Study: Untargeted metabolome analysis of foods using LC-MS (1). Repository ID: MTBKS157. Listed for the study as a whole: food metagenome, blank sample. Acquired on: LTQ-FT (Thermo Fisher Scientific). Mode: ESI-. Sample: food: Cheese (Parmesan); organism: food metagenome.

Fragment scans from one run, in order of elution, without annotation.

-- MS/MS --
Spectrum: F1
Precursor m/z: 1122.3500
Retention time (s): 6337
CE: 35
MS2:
988.777 26
990.511 30
1003.720 26
1024.986 41
1034.461 57
1049.531 24
1059.770 78
1060.682 87
1075.820 91
1078.022 60
1085.861 23
1090.061 79
1095.202 27
1096.091 100

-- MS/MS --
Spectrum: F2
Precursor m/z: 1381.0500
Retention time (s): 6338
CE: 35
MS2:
1208.780 71
1221.241 20
1278.049 34
1296.176 45
1312.430 71
1335.765 36
1337.179 67
1348.946 75
1350.363 21
1353.398 100
1362.830 69

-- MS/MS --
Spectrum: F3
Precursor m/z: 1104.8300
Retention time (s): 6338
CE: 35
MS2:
958.210 35
968.780 35
989.308 31
1012.135 35
1036.042 100
1043.955 22
1059.115 40
1060.447 84
1068.205 20
1074.206 31
1078.207 27
1085.990 37
1086.698 26
1087.309 17

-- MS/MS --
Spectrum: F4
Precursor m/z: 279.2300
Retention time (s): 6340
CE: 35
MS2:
125.829 9
171.893 14
172.797 10
199.839 10
207.814 9
220.894 11
233.033 9
234.971 53
235.836 92
236.877 9
247.718 8
252.062 21
260.903 100
261.819 39

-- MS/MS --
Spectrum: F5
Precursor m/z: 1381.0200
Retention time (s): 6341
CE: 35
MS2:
1134.792 76
1249.289 82
1322.564 100

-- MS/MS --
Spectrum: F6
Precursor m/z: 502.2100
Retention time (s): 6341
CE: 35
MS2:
376.157 19
386.878 17
413.854 25
414.765 16
433.750 42
441.739 18
455.945 55
457.807 100
458.793 82
461.783 40
475.226 27
483.664 75
484.739 66
493.309 16

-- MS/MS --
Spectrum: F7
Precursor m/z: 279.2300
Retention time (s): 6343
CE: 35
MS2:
176.996 21
205.923 35
220.820 13
232.872 30
233.828 16
235.016 99
235.971 60
242.946 18
247.817 16
248.816 13
251.964 30
258.829 11
261.015 100
261.933 35

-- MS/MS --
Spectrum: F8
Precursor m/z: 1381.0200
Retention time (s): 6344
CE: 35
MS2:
1176.593 21
1230.143 100
1289.469 85
1334.421 79
1339.849 35
1362.095 21

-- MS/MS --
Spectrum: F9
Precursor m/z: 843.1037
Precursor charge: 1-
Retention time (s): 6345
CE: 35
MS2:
698.776 15
729.849 20
755.187 16
756.623 33
771.550 14
774.658 13
776.468 23
782.776 16
783.731 14
798.520 29
799.594 32
804.601 26
817.439 27
826.663 100

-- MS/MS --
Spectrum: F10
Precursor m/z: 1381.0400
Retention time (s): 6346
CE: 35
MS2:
1268.174 100
1310.206 58
1344.140 54
1362.457 48

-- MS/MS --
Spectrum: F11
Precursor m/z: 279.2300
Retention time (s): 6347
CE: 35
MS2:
153.964 16
164.794 11
220.841 14
233.916 17
235.002 67
235.850 39
240.841 19
249.800 11
250.799 9
252.242 15
258.928 22
261.056 100
261.893 29
277.023 8

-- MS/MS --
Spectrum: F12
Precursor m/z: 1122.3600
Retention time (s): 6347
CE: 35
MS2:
917.329 19
967.580 21
975.476 76
985.683 40
1020.963 23
1023.367 24
1026.965 51
1047.294 31
1048.468 34
1060.447 37
1063.984 15
1075.550 100
1078.816 27
1103.006 22

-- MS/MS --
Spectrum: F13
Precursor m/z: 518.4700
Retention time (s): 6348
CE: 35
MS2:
337.093 15
431.090 16
444.815 22
449.873 20
450.838 27
456.756 15
459.664 56
471.754 28
473.815 30
474.767 100
490.716 17
491.836 27
499.732 43
500.871 52

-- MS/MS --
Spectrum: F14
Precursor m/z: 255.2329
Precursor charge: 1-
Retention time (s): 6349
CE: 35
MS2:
170.897 7
172.054 6
183.029 18
197.826 18
199.966 12
208.831 23
210.162 14
210.891 100
216.916 5
218.903 19
219.952 53
224.845 10
226.866 5
237.113 26

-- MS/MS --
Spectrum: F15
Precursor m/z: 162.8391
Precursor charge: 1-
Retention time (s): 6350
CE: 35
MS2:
117.774 37
118.922 100
148.169 55

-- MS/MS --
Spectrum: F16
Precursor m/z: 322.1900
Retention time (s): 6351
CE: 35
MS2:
161.004 13
222.178 29
223.236 34
264.031 16
277.970 100
278.956 25
285.805 19
289.958 19
292.934 21
294.083 60
295.074 29
303.828 84
306.336 39
307.109 92

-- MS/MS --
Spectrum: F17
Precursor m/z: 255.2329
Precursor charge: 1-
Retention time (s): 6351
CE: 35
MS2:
172.896 6
184.807 4
197.955 5
200.106 17
201.019 11
201.920 6
210.014 14
212.043 36
212.932 10
214.863 14
217.833 11
219.867 100
221.178 18
239.887 3

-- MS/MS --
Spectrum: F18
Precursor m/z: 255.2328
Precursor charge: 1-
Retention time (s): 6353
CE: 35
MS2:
125.843 13
142.928 14
182.970 12
199.917 38
208.769 98
210.010 9
211.014 99
212.035 12
216.990 9
218.064 43
218.858 26
220.113 77
225.945 12
237.149 100

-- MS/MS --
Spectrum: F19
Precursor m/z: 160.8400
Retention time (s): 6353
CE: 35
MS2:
102.154 14
116.777 100
118.963 15
133.158 19

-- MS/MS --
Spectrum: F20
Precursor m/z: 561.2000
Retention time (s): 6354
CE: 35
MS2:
458.904 29
471.915 46
475.851 25
487.838 27
489.750 31
499.721 31
514.940 51
516.833 100
517.723 53
530.822 32
532.786 28
533.885 34
542.782 70
543.850 48

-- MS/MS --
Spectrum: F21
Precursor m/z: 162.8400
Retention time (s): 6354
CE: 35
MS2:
82.389 18
119.019 100
119.822 30
134.937 82
135.742 20

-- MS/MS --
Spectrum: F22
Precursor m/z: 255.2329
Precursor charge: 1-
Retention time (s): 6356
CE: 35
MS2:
152.979 11
170.924 35
181.205 13
182.872 20
184.959 15
187.175 19
199.935 23
208.963 24
210.810 82
211.914 18
213.780 13
220.046 100
236.950 57
237.801 20

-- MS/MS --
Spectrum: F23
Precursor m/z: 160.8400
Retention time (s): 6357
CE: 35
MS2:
108.884 38
116.845 32
130.995 100
144.028 16

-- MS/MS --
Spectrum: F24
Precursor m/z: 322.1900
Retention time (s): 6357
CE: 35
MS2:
194.982 9
213.952 6
222.254 86
259.748 8
264.892 7
277.065 12
278.040 100
278.827 50
285.959 16
286.852 12
303.810 35
304.854 32
306.268 35
307.269 74

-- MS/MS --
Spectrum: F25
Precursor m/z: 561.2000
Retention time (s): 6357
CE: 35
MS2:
473.653 42
487.762 25
492.763 38
493.827 32
502.495 38
514.917 33
516.022 31
516.788 100
517.774 61
524.715 63
531.753 27
533.829 53
534.579 17
542.864 90

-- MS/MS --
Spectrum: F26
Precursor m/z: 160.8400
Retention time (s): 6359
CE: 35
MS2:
115.027 35
116.776 11
132.935 100

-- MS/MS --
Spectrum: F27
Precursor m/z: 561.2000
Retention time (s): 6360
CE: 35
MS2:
430.120 32
450.656 26
472.674 26
493.009 23
494.002 30
499.001 43
506.271 23
516.158 52
516.832 54
517.813 100
525.796 38
533.738 39
536.732 30
542.700 64

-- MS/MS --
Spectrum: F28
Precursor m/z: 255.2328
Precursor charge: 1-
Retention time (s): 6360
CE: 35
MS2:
148.889 13
181.854 11
197.985 8
201.809 6
209.856 12
211.921 49
213.065 19
213.968 13
217.968 19
218.913 15
219.959 100
220.941 5
228.975 11
237.849 17

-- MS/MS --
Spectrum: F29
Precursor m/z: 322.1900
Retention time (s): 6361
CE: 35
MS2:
222.079 53
237.035 47
264.887 18
275.896 23
278.179 34
278.911 84
285.797 20
294.244 37
294.856 17
296.244 23
303.870 59
304.748 41
306.259 44
307.277 100

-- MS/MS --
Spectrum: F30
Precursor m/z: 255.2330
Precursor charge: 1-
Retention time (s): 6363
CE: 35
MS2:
156.869 8
165.070 6
173.034 10
196.873 5
198.843 16
200.079 8
212.209 27
212.871 27
213.773 8
220.033 100
226.058 8
229.064 6
229.845 5
240.109 8

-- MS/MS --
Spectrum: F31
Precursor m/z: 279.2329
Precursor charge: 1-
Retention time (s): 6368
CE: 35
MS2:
155.970 10
171.881 17
206.868 12
221.939 17
225.053 10
232.849 9
234.876 82
235.854 63
237.777 9
249.904 15
252.952 13
259.195 21
261.098 100
262.002 26

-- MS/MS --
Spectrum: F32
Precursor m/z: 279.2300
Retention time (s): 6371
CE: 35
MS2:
164.009 12
164.903 9
190.983 15
205.804 26
223.863 25
235.052 38
235.801 36
243.153 21
247.878 25
248.745 24
251.116 10
259.220 33
260.955 100
261.896 20

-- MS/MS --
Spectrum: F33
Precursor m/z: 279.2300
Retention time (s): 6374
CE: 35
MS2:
181.890 16
191.051 17
233.029 40
234.133 46
235.019 39
235.780 100
236.916 15
243.063 20
247.784 20
249.946 28
251.187 17
259.290 23
261.076 51
261.800 19

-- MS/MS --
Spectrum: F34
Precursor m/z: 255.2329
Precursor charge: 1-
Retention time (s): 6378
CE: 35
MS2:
168.905 20
183.036 25
191.889 18
195.072 18
197.954 17
200.042 32
210.863 100
211.846 28
213.909 34
217.022 21
217.845 17
220.009 87
226.984 26
237.073 63

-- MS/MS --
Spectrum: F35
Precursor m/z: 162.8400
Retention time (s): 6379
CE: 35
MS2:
86.878 29
118.846 100
134.871 55

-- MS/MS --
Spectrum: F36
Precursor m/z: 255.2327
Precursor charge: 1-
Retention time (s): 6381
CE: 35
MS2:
161.061 10
170.949 7
182.857 16
183.921 10
200.177 9
200.864 16
210.851 100
211.775 36
212.979 6
218.049 37
218.913 35
219.984 36
237.153 47
237.961 16

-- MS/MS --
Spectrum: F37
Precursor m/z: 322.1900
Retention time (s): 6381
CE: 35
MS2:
161.077 12
180.208 8
195.003 31
203.777 8
222.067 76
237.297 17
277.965 65
278.780 23
294.323 34
295.272 14
303.859 17
306.380 42
307.268 100
308.371 9

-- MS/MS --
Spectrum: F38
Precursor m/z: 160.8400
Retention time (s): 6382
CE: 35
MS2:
116.951 100

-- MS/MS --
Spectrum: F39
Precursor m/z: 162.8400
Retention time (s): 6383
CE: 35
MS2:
95.076 64
118.898 100
134.755 86

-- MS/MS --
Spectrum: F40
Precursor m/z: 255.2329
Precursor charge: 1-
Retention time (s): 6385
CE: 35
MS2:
154.018 12
164.985 19
167.941 9
169.808 10
199.947 17
208.943 12
210.806 100
211.824 49
213.067 16
218.008 12
218.992 32
219.983 72
223.081 12
226.873 8

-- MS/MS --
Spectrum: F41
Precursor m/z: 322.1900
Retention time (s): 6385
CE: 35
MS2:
195.061 19
213.950 9
222.179 79
223.134 12
236.275 15
237.104 28
247.873 9
278.028 100
279.227 24
294.091 18
305.062 9
306.322 62
307.199 89
308.326 20

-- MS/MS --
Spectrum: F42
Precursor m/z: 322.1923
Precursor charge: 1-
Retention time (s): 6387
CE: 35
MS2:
222.075 48
253.003 3
266.028 9
278.100 29
278.971 27
280.986 4
294.173 18
295.058 3
303.891 19
306.145 59
307.220 100
308.106 5
313.660 8
316.772 3

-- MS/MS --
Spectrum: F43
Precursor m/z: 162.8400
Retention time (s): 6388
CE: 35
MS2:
132.689 25
135.107 100
148.364 40

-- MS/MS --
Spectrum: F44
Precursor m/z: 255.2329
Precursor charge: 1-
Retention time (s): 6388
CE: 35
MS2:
155.002 12
163.982 11
172.946 8
183.837 12
184.946 9
188.210 15
200.030 20
210.852 15
212.932 19
213.777 23
217.972 29
219.972 100
221.138 32
238.149 12

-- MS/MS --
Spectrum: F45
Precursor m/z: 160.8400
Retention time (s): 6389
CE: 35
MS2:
116.168 100

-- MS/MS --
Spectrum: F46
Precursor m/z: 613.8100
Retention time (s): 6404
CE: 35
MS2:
495.728 12
523.827 43
541.048 20
541.704 22
553.902 10
567.791 42
569.735 54
570.635 13
572.274 25
586.289 12
595.172 100
596.038 37
604.912 36

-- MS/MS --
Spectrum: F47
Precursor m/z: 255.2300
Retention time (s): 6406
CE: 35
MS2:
199.837 51
212.004 100
218.030 43
220.147 93
236.796 45

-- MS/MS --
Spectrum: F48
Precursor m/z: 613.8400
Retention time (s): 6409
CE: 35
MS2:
310.151 20
543.881 100
575.234 42
595.653 23

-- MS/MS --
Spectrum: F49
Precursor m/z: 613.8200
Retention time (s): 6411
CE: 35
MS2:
526.645 23
595.661 100

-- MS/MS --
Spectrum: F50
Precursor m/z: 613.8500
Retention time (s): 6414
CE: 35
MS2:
468.069 100

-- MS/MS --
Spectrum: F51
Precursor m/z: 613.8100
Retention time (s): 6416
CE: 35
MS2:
595.637 100

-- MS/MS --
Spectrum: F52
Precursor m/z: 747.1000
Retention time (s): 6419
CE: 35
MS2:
417.198 100
